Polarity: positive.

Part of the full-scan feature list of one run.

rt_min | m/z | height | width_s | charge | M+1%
15.47 | 167.988 | 1.8e1 | 12 | - | -
15.47 | 583.584 | 1.7e1 | 8 | - | -
15.47 | 483.483 | 1.0e1 | 4 | - | -
15.47 | 524.511 | 5.7e1 | 20 | - | -
15.47 | 590.556 | 5.1e1 | 7 | - | -
15.47 | 526.527 | 4.3e1 | 8 | - | -
15.47 | 662.644 | 3.6e1 | 5 | - | -
15.47 | 649.642 | 1.7e1 | 7 | - | -
15.47 | 643.597 | 1.3e1 | 3 | - | -
15.47 | 112.963 | 1.2e1 | 4 | - | -
15.48 | 510.502 | 4.9e1 | 6 | - | -
15.48 | 453.779 | 4.1e1 | 5 | - | -
15.48 | 138.980 | 3.4e1 | 4 | - | -
15.48 | 598.623 | 1.8e1 | 2 | - | -
15.48 | 188.973 | 1.1e1 | 7 | - | -
15.48 | 486.496 | 1.1e1 | 4 | - | -
15.48 | 169.983 | 9.8e0 | 7 | - | -
15.49 | 482.457 | 3.3e1 | 8 | - | -
15.49 | 137.961 | 2.1e1 | 6 | - | -
15.49 | 659.611 | 1.7e1 | 4 | - | -
15.49 | 573.508 | 1.4e1 | 4 | - | -
15.49 | 639.661 | 1.2e1 | 5 | - | -
15.50 | 576.545 | 5.4e1 | 4 | 1 | 58
15.50 | 608.598 | 4.2e1 | 6 | - | -
15.50 | 560.519 | 3.7e1 | 4 | - | -
15.50 | 614.568 | 2.6e1 | 5 | - | -
15.50 | 715.179 | 2.3e1 | 3 | - | -
15.50 | 651.659 | 2.2e1 | 6 | - | -
15.50 | 509.479 | 2.1e1 | 7 | - | -
15.50 | 244.887 | 1.9e1 | 2 | - | -
15.50 | 125.973 | 9.8e0 | 4 | - | -
15.51 | 101.506 | 4.9e1 | 18 | - | -
15.51 | 616.578 | 3.0e1 | 4 | - | -
15.51 | 532.476 | 2.7e1 | 6 | - | -
15.51 | 672.633 | 2.5e1 | 8 | - | -
15.52 | 540.539 | 4.5e1 | 17 | - | -
15.52 | 241.886 | 3.2e1 | 15 | - | -
15.52 | 532.484 | 3.1e1 | 5 | - | -
15.52 | 579.566 | 3.1e1 | 7 | - | -
15.52 | 586.525 | 2.9e1 | 3 | - | -
15.53 | 582.584 | 4.8e1 | 24 | - | -
15.53 | 634.622 | 3.8e1 | 4 | - | -
15.53 | 565.540 | 3.2e1 | 11 | - | -
15.53 | 678.671 | 2.4e1 | 5 | - | -
15.53 | 577.544 | 2.3e1 | 5 | - | -
15.53 | 547.508 | 1.9e1 | 4 | - | -
15.53 | 548.506 | 4.8e1 | 5 | - | -
15.53 | 636.629 | 4.3e1 | 5 | - | -
15.53 | 539.532 | 2.5e1 | 5 | - | -
15.53 | 583.602 | 2.3e1 | 5 | - | -
15.53 | 357.264 | 2.0e1 | 5 | - | -
15.54 | 109.519 | 1.8e1 | 14 | - | -
15.55 | 163.989 | 1.4e1 | 10 | - | -
15.55 | 490.434 | 1.1e1 | 7 | - | -
15.56 | 522.494 | 5.3e1 | 12 | - | -
15.56 | 494.466 | 2.9e1 | 10 | - | -
15.56 | 628.583 | 2.2e1 | 5 | - | -
15.56 | 544.473 | 2.1e1 | 4 | - | -
15.56 | 617.585 | 2.0e1 | 3 | - | -
15.56 | 302.901 | 1.8e1 | 8 | - | -
15.56 | 154.982 | 1.3e1 | 6 | - | -
15.57 | 245.878 | 5.7e1 | 12 | - | -
15.57 | 534.497 | 4.9e1 | 19 | - | -
15.57 | 609.613 | 2.9e1 | 4 | - | -
15.57 | 649.624 | 2.3e1 | 3 | - | -
15.57 | 102.128 | 1.5e1 | 5 | - | -
15.57 | 689.663 | 1.4e1 | 11 | - | -
15.57 | 178.988 | 1.1e1 | 3 | - | -
15.57 | 702.533 | 1.1e1 | 4 | - | -
15.58 | 495.472 | 1.9e1 | 5 | - | -
15.58 | 716.200 | 1.2e1 | 6 | - | -
15.58 | 548.519 | 4.9e1 | 5 | - | -
15.58 | 510.494 | 4.8e1 | 6 | 1 | 47
15.58 | 113.962 | 3.3e1 | 8 | - | -
15.58 | 137.965 | 2.6e1 | 7 | - | -
15.58 | 561.512 | 2.5e1 | 4 | - | -
15.58 | 612.627 | 1.6e1 | 3 | - | -
15.58 | 657.631 | 1.2e1 | 5 | - | -
15.59 | 520.474 | 3.0e1 | 5 | - | -
15.59 | 595.581 | 2.7e1 | 6 | - | -
15.59 | 117.956 | 1.8e1 | 4 | - | -
15.59 | 665.648 | 1.8e1 | 4 | - | -
15.59 | 105.956 | 1.0e1 | 5 | - | -
15.60 | 636.632 | 4.0e1 | 4 | 1 | 58
15.61 | 634.616 | 5.0e1 | 7 | - | -
15.61 | 520.490 | 4.2e1 | 6 | - | -
15.61 | 507.265 | 3.2e1 | 18 | - | -
15.62 | 650.649 | 3.4e1 | 5 | - | -
15.62 | 630.577 | 3.1e1 | 5 | - | -
15.62 | 615.550 | 2.5e1 | 3 | - | -
15.62 | 603.556 | 2.4e1 | 4 | - | -
15.62 | 547.496 | 2.2e1 | 4 | - | -
15.62 | 530.470 | 1.9e1 | 4 | - | -
15.62 | 137.969 | 1.7e1 | 8 | - | -
15.63 | 562.522 | 5.3e1 | 20 | - | -
15.63 | 604.572 | 5.1e1 | 11 | - | -
15.63 | 574.524 | 4.6e1 | 20 | - | -
15.63 | 610.615 | 3.9e1 | 3 | 1 | 56
15.63 | 607.584 | 2.8e1 | 8 | - | -
15.63 | 664.654 | 2.6e1 | 4 | - | -
